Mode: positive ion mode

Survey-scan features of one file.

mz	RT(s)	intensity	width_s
114.091	143	2.8e4	2
167.012	143	1.6e4	119
255.945	143	1.3e4	5
441.332	143	6.5e3	2
401.222	143	3.9e4	2
490.275	143	1.1e4	3
546.940	143	9.9e3	2
410.457	143	8.6e3	2
410.710	143	8.0e3	1
396.717	143	6.2e3	3
257.975	143	6.1e3	42
401.724	143	5.9e3	1
481.282	143	5.6e3	2
682.378	143	5.1e3	2
692.049	144	5.1e3	3
438.259	144	1.0e4	1
456.234	144	8.2e3	2
459.243	144	8.0e3	2
573.305	144	7.6e3	2
692.375	144	6.9e3	2
304.494	144	6.8e3	2
521.286	144	9.3e3	2
448.251	144	7.8e3	2
448.746	144	6.8e3	1
118.122	144	6.6e3	8
346.219	145	6.4e3	3
126.991	145	5.3e3	16
276.181	145	5.0e3	2
437.569	145	5.2e3	2
663.340	145	7.8e3	3
455.210	145	7.3e3	3
261.143	145	6.8e3	3
332.423	145	6.3e3	2
236.999	145	5.5e3	7
341.910	145	5.1e3	1
443.560	145	5.0e3	2
442.892	146	3.6e4	3
362.194	146	1.4e4	2
429.471	146	7.8e3	3
676.334	146	5.1e3	3
160.076	146	2.6e4	2
505.280	146	1.4e4	2
572.289	146	1.1e4	2
429.724	146	8.5e3	2
549.756	146	7.2e3	2
262.044	146	5.6e3	3
601.316	146	5.4e3	2
476.251	146	4.9e3	2
178.085	146	1.2e4	2
667.081	146	5.9e3	2
381.609	147	3.7e4	2
513.268	147	3.3e4	2
283.175	147	2.5e4	2
373.624	147	1.6e4	2
341.632	147	1.5e4	2
746.244	147	8.9e3	2
355.150	147	7.2e3	2
343.662	147	6.7e3	2
355.652	147	5.6e3	2
533.866	147	5.3e3	2
155.155	147	3.5e4	2
498.020	147	1.4e4	2
498.271	147	1.3e4	2
174.056	147	8.9e3	2
663.688	147	8.5e3	2
372.461	147	8.4e3	2
272.933	147	8.0e3	7
514.263	147	7.9e3	2
372.710	147	7.8e3	2
517.296	147	7.5e3	2
398.236	147	5.7e3	2
496.276	147	6.8e3	2
316.208	147	6.2e3	2
239.966	148	7.4e3	26
273.951	148	7.0e3	4
434.872	148	2.7e4	3
651.807	148	1.7e4	2
447.524	148	1.4e4	2
335.896	148	5.3e3	2
454.727	149	9.2e3	2
353.657	149	7.7e3	2
319.135	149	7.0e3	2
458.555	149	3.2e4	2
471.539	149	9.4e3	2
461.250	149	9.1e3	2
687.829	149	8.2e3	3
488.284	149	6.4e3	3
301.118	149	1.4e4	3
534.742	149	7.5e3	2
459.219	149	7.3e3	3
424.899	149	5.1e3	3
715.836	149	1.1e4	2
236.999	149	5.8e3	6
367.912	149	5.0e3	2
520.239	150	2.6e4	3
174.021	150	9.8e3	2
760.880	150	1.8e4	3
779.856	150	7.9e3	3
771.869	150	6.8e3	2
514.916	150	5.1e3	2
545.873	150	5.0e3	2
126.989	150	5.0e3	4
465.235	150	1.6e4	2
352.219	150	6.0e3	2
455.736	151	5.3e3	3
370.110	151	5.0e3	2
316.054	151	2.6e4	2
198.939	151	2.0e4	2
188.918	151	1.5e4	1
429.254	151	1.3e4	3
120.080	151	1.1e4	3
273.955	151	9.6e3	27
77.037	151	8.8e3	3
585.372	151	1.5e4	2
255.945	151	1.3e4	7
400.126	151	8.6e3	4
364.187	151	8.0e3	3
272.936	151	7.8e3	3
293.195	151	6.1e3	2
279.096	152	8.3e3	5
167.549	152	5.2e3	123
517.908	152	2.2e4	2
535.885	152	2.1e4	1
402.165	152	1.6e4	2
784.844	152	1.3e4	2
490.211	152	1.2e4	3
402.412	152	1.2e4	2
388.682	152	1.1e4	2
488.285	152	9.9e3	2
393.432	152	9.5e3	2
530.557	152	9.4e3	2
389.181	152	9.2e3	2
617.324	152	9.0e3	2
146.060	152	8.8e3	2
803.316	152	7.7e3	2
795.328	152	6.9e3	2
548.529	152	6.8e3	2
417.245	152	6.7e3	3
528.557	152	6.0e3	2
396.668	152	5.0e3	2
776.358	152	9.4e3	2
594.806	153	2.1e4	2
360.190	153	1.2e4	2
409.523	153	1.1e4	2
560.255	153	9.1e3	3
437.754	153	8.8e3	2
613.781	153	6.2e3	2
307.395	153	5.6e3	2
472.794	153	5.5e3	3
588.776	153	9.4e3	2
588.527	153	8.9e3	2
820.897	153	8.9e3	2
460.925	153	8.9e3	2
263.138	153	7.7e3	3
521.269	153	6.8e3	2
130.158	153	5.2e3	7
471.218	153	6.7e3	2
344.227	154	2.8e4	2
481.223	154	1.9e4	2
470.010	154	1.0e4	2
469.762	154	9.7e3	2
365.156	154	7.3e3	2
519.250	154	1.9e4	2
637.307	154	5.5e3	2
126.991	154	5.3e3	10
378.159	154	2.6e4	2
653.322	154	6.4e3	2
359.150	154	5.7e3	2
390.810	154	5.1e3	2
491.754	155	1.2e4	2
566.732	155	1.1e4	2
463.909	155	9.4e3	2
272.933	155	7.2e3	4
118.123	155	6.8e3	2
232.930	155	6.2e3	2
526.295	155	8.2e3	2
526.044	155	8.1e3	2
372.220	155	7.3e3	3
272.936	155	7.1e3	3
459.989	155	1.5e4	2
460.239	155	1.2e4	2
403.196	155	6.3e3	2
401.837	156	1.5e4	2
386.731	156	1.1e4	2
612.979	156	7.8e3	2
602.250	156	5.2e3	2
591.420	156	2.3e4	2
296.216	156	1.9e4	2
660.780	156	1.4e4	3
770.894	156	9.3e3	3
461.772	156	6.3e3	1
733.085	156	6.3e3	2
733.372	156	5.4e3	2
661.203	156	5.1e3	3
694.929	156	2.9e4	2
835.083	156	2.6e4	2
679.212	156	2.0e4	2
715.930	156	2.0e4	2
679.072	156	1.9e4	2
619.324	156	1.8e4	3
831.586	156	1.7e4	3
997.899	156	1.7e4	2
713.217	156	1.6e4	2
695.360	156	1.5e4	2
792.079	156	1.5e4	2
679.356	156	1.4e4	2
660.918	156	1.4e4	2
670.927	156	1.4e4	2
660.633	156	1.3e4	2
456.233	156	1.2e4	2
770.733	156	1.2e4	3
998.300	156	1.2e4	2
671.064	156	1.2e4	2
791.911	156	1.1e4	2
837.910	156	1.0e4	2
770.574	156	1.0e4	2
721.068	156	9.7e3	1
997.710	156	9.6e3	2
844.414	156	9.5e3	2
810.420	156	9.5e3	2
661.059	156	9.1e3	2
837.254	156	8.8e3	2
594.439	156	8.6e3	2
707.505	156	8.2e3	2
578.303	156	7.9e3	2
771.068	156	7.6e3	3
712.933	156	7.6e3	2
847.056	156	7.6e3	2
363.161	156	7.5e3	2
720.646	156	7.4e3	3
840.406	156	7.3e3	2
733.232	156	7.1e3	2
594.566	156	6.7e3	2
718.503	156	6.7e3	2
855.266	156	6.4e3	1
713.655	156	6.4e3	2
618.825	156	6.3e3	2
950.489	156	6.3e3	2
843.403	156	5.8e3	2
950.283	156	5.6e3	2
843.230	156	5.3e3	2
721.204	156	5.2e3	2
844.910	156	5.2e3	2
855.103	156	5.1e3	2
993.098	156	4.0e4	2
715.787	156	3.7e4	2
834.078	156	3.0e4	2
621.948	156	2.9e4	2
695.072	156	2.9e4	2
642.480	156	2.8e4	2
840.737	156	2.5e4	2
694.791	156	2.3e4	2
619.070	156	2.3e4	2
831.750	156	2.3e4	2
749.395	156	2.2e4	2
619.195	156	2.1e4	2
695.219	156	2.1e4	2
749.230	156	2.0e4	2
715.068	156	1.9e4	2
840.572	156	1.8e4	2
998.099	156	1.6e4	2
749.727	156	1.5e4	2
626.188	156	1.5e4	3
678.923	156	1.4e4	2
552.512	156	1.4e4	2
626.064	156	1.4e4	2
838.075	156	1.3e4	2
562.426	156	1.3e4	2
720.921	156	1.3e4	2
713.361	156	1.2e4	3
562.300	156	1.2e4	3
552.396	156	1.2e4	3
625.941	156	1.2e4	2
670.779	156	1.1e4	2
713.075	156	1.1e4	3
720.777	156	1.1e4	3
810.584	156	1.1e4	2
782.570	156	1.0e4	2
552.286	156	9.9e3	2
713.502	156	9.4e3	2
594.319	156	9.3e3	2
642.195	156	9.3e3	2
642.910	156	9.3e3	2
562.551	156	9.2e3	2
749.055	156	9.0e3	3
997.694	156	8.9e3	3
837.073	156	8.9e3	2
707.370	156	8.6e3	3
782.406	156	8.6e3	2
694.647	156	8.5e3	2
899.268	156	7.9e3	2
717.635	156	7.7e3	3
671.352	156	7.6e3	2
717.494	156	7.5e3	2
831.415	156	7.4e3	2
707.219	156	7.2e3	2
789.075	156	6.8e3	2
717.784	156	6.6e3	2
898.869	156	6.5e3	2
552.742	156	6.4e3	2
661.346	156	6.2e3	3
619.574	156	6.1e3	2
844.235	156	5.9e3	2
625.819	156	5.8e3	2
847.396	156	5.8e3	2
846.889	156	5.6e3	2
850.902	156	5.6e3	2
452.728	156	5.4e3	3
578.179	156	5.3e3	2
676.642	156	5.1e3	2
545.291	156	5.1e3	3
642.623	157	2.3e4	2
642.336	157	2.1e4	3
642.766	157	1.6e4	2
626.321	157	1.3e4	3
608.313	157	1.2e4	3
562.175	157	1.1e4	2
618.939	157	1.1e4	2
671.214	157	1.0e4	2
653.309	157	8.0e3	2
395.490	157	5.6e3	1
707.651	157	5.4e3	3
587.317	157	5.3e3	3
899.462	157	5.1e3	2
605.331	157	2.4e4	2
207.147	157	9.0e3	2
399.525	157	8.6e3	2
443.751	157	5.8e3	2
403.891	157	1.9e4	2
745.416	157	1.5e4	2
416.541	157	1.1e4	1
397.890	157	1.0e4	2
763.351	157	1.0e4	2
392.188	157	7.9e3	2
520.507	157	5.1e3	2
574.696	157	5.0e3	2
383.896	158	1.5e4	3
575.341	158	9.9e3	2
442.589	158	7.9e3	2
574.494	158	5.5e3	2
481.595	158	5.0e3	2
500.603	158	1.5e4	2
677.496	158	1.1e4	2
677.355	158	9.0e3	3
740.222	158	1.6e4	3
740.365	158	1.4e4	3
740.650	158	7.6e3	1
593.063	158	6.2e3	2
790.408	158	5.9e3	3
592.809	158	5.5e3	2
513.246	158	5.4e3	3
790.573	158	5.0e3	3
246.170	159	3.3e4	2
725.400	159	1.6e4	1
863.424	159	1.3e4	3
483.936	159	1.3e4	2
363.208	159	1.3e4	2
740.508	159	1.2e4	2
363.459	159	1.2e4	2
740.079	159	1.1e4	3
863.254	159	1.0e4	2
421.752	159	6.7e3	3
538.944	159	5.8e3	3
494.781	159	5.1e3	3
593.908	160	2.2e4	2
594.310	160	1.1e4	3
386.876	160	6.9e3	2
494.927	160	6.1e3	2
325.206	160	5.4e3	1
371.228	160	3.2e4	2
594.110	160	2.0e4	3
593.712	160	1.5e4	2
519.767	160	1.5e4	2
706.653	160	1.3e4	2
409.186	160	6.9e3	2
742.385	160	6.7e3	2
618.582	160	6.1e3	2
594.511	160	5.7e3	2
711.359	160	5.5e3	3
666.843	160	3.8e4	2
823.429	160	3.7e4	2
617.951	160	3.4e4	3
823.932	160	3.3e4	2
618.205	160	3.0e4	2
706.511	160	2.8e4	2
617.828	160	2.5e4	2
705.799	160	1.8e4	2
988.113	160	1.4e4	2
823.264	160	1.2e4	2
988.310	160	1.2e4	2
618.460	160	1.1e4	2
829.918	160	1.0e4	2
987.911	160	1.0e4	2
617.707	160	9.3e3	2
988.515	160	9.2e3	2
742.128	160	7.7e3	2
830.252	160	7.2e3	2
829.749	160	6.7e3	2
676.326	160	5.7e3	2
359.493	160	5.3e3	2
